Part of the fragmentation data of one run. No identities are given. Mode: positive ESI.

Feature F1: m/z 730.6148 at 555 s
m/z (Th) | INTENSITY
369.3526 | 100
730.6082 | 70
695.5803 | 39
184.0728 | 12
367.3289 | 10
712.6837 | 6
179.1782 | 5
175.1509 | 4
257.2217 | 4
395.3743 | 4
327.2348 | 3
73.0931 | 2
287.2620 | 2
239.1461 | 2
135.1256 | 1
123.1185 | 1
287.2740 | 1

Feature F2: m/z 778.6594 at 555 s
m/z (Th) | INTENSITY
778.6559 | 100
743.6149 | 78
473.3285 | 32
696.5889 | 22
221.0482 | 15
761.6224 | 15
725.6016 | 11
760.6573 | 8
491.3267 | 7
461.2912 | 6
237.0463 | 6
193.0182 | 6
731.5872 | 6
491.3453 | 5
679.6710 | 5
718.6000 | 4
661.6454 | 4
489.3233 | 3
713.5832 | 3
419.2421 | 3
253.0352 | 3
760.7274 | 3
209.0052 | 3
640.6028 | 2
479.3144 | 2
736.6067 | 2
225.0045 | 2
761.6656 | 2
459.2761 | 2
577.5237 | 2
239.0632 | 2
619.5051 | 2
461.2798 | 1
59.0679 | 1
195.0425 | 1
713.5605 | 1

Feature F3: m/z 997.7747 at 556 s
m/z (Th) | INTENSITY
997.7722 | 100
429.3716 | 68
445.3676 | 25
430.3785 | 21
488.4349 | 8
937.5812 | 7
504.4277 | 4
427.3644 | 3
503.4276 | 2
165.0912 | 2
487.4192 | 2
289.2873 | 2
640.6341 | 2
59.0624 | 2
446.3994 | 1
163.1121 | 1
333.2466 | 1
937.5369 | 1
403.3631 | 1

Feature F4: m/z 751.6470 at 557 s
m/z (Th) | INTENSITY
751.6418 | 100
577.4532 | 18
257.1169 | 12
633.5190 | 8
311.1693 | 5
59.0640 | 4
243.1018 | 3
521.4057 | 3
369.3492 | 2
619.5115 | 2
563.4314 | 2
299.1563 | 2
255.1006 | 2
693.5861 | 2
239.0905 | 1

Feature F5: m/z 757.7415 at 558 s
m/z (Th) | INTENSITY
757.7393 | 100
100.1129 | 30
697.5869 | 26
337.2414 | 9
338.2430 | 7
696.5789 | 2
83.0869 | 2
355.2492 | 2
356.2564 | 1
715.5978 | 1
184.0730 | 1
416.3148 | 1
398.2931 | 1
637.5484 | 1
417.3148 | 1
397.2943 | 1
55.0579 | 1

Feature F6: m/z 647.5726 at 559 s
m/z (Th) | INTENSITY
647.5703 | 100
369.3513 | 19
279.2315 | 6
359.2947 | 5
367.3447 | 3
629.5660 | 2
441.2907 | 2
449.4177 | 2
371.3029 | 2
373.3140 | 1
591.4092 | 1
345.2701 | 1
205.1926 | 1
301.2842 | 1
219.2171 | 1
233.2187 | 1
259.2451 | 1
367.3242 | 1
268.2959 | 1
135.1169 | 1
535.4255 | 1
521.4297 | 1
243.2094 | 1
453.2060 | 1
289.2872 | 1
193.1934 | 1
189.1624 | 1
423.2111 | 1
173.1321 | 1
387.3245 | 1
203.1776 | 1
368.4009 | 1
477.4517 | 1
467.4084 | 1
453.4388 | 1
439.3321 | 1

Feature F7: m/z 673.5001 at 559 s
m/z (Th) | INTENSITY
638.6155 | 100
358.3361 | 19
673.4924 | 3
656.6141 | 2
371.3602 | 2
149.1308 | 2
369.3578 | 2
370.3598 | 1
479.2853 | 1

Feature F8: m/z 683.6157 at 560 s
m/z (Th) | INTENSITY
370.3541 | 100
369.3506 | 73
648.5779 | 32
368.3371 | 25
367.3365 | 16
161.1330 | 3
279.2334 | 3
135.1173 | 2
189.1584 | 2
369.1982 | 2
162.1360 | 2
147.1175 | 2
287.2794 | 2
233.2235 | 2
149.1311 | 2
247.2419 | 1
315.1905 | 1
203.1769 | 1
280.2358 | 1
665.6019 | 1
243.2124 | 1
215.1794 | 1

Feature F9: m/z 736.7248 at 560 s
m/z (Th) | INTENSITY
736.7233 | 100
463.3771 | 12
575.5012 | 10
59.0625 | 10
439.3777 | 8
437.3570 | 7
701.5599 | 7
521.4576 | 5
719.5954 | 4
637.6605 | 3
465.3956 | 3
719.5737 | 3
491.3990 | 3
549.4667 | 3
718.6190 | 2
369.3509 | 2
519.4293 | 2
367.2775 | 2
449.3000 | 2
521.4398 | 2
431.2853 | 2
718.6029 | 2
491.4211 | 2
603.5208 | 2
549.4947 | 1
678.6777 | 1
493.4203 | 1
603.5421 | 1
179.0009 | 1
683.5592 | 1
184.0716 | 1
660.6765 | 1
508.5148 | 1
370.3598 | 1
701.5928 | 1
660.6487 | 1

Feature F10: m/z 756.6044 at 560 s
m/z (Th) | INTENSITY
756.6030 | 100
696.5784 | 41
337.2391 | 21
355.2527 | 4
184.0733 | 1
397.2982 | 1
714.5867 | 1
416.3088 | 1
636.5220 | 1
338.2278 | 1
398.3140 | 1
754.1617 | 1
636.5482 | 1
739.6033 | 1

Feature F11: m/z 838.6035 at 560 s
m/z (Th) | INTENSITY
778.5825 | 100
419.2410 | 8
773.5373 | 8
680.6099 | 7
761.4922 | 5
820.5358 | 4
779.6083 | 4
184.0741 | 4
429.3697 | 3
599.5234 | 3
551.4960 | 2
791.5422 | 2
778.6979 | 2
579.5064 | 2
779.5767 | 2
543.4400 | 2
655.6113 | 2
565.4805 | 2
761.5353 | 2
780.5473 | 2
780.5886 | 2
549.4941 | 2
778.6473 | 2
804.5426 | 2
595.4711 | 2
498.2968 | 2
437.2511 | 2
391.3084 | 2
835.9316 | 2
821.6430 | 1
541.4349 | 1
779.6467 | 1
597.4944 | 1
577.5185 | 1
430.3665 | 1
721.4669 | 1

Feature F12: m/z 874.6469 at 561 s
m/z (Th) | INTENSITY
680.6184 | 100
874.6465 | 97
217.0177 | 48
195.0375 | 3
601.5085 | 2
857.7145 | 2
577.5151 | 2
575.4713 | 1
814.5565 | 1
575.5018 | 1

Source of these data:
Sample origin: Homo sapiens
Treatment: electroconvulsive therapy
Clinical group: treatment-resistant depression
Material: blood plasma
Method: QTOF positive mode
Time: baseline before first ECT
Dataset: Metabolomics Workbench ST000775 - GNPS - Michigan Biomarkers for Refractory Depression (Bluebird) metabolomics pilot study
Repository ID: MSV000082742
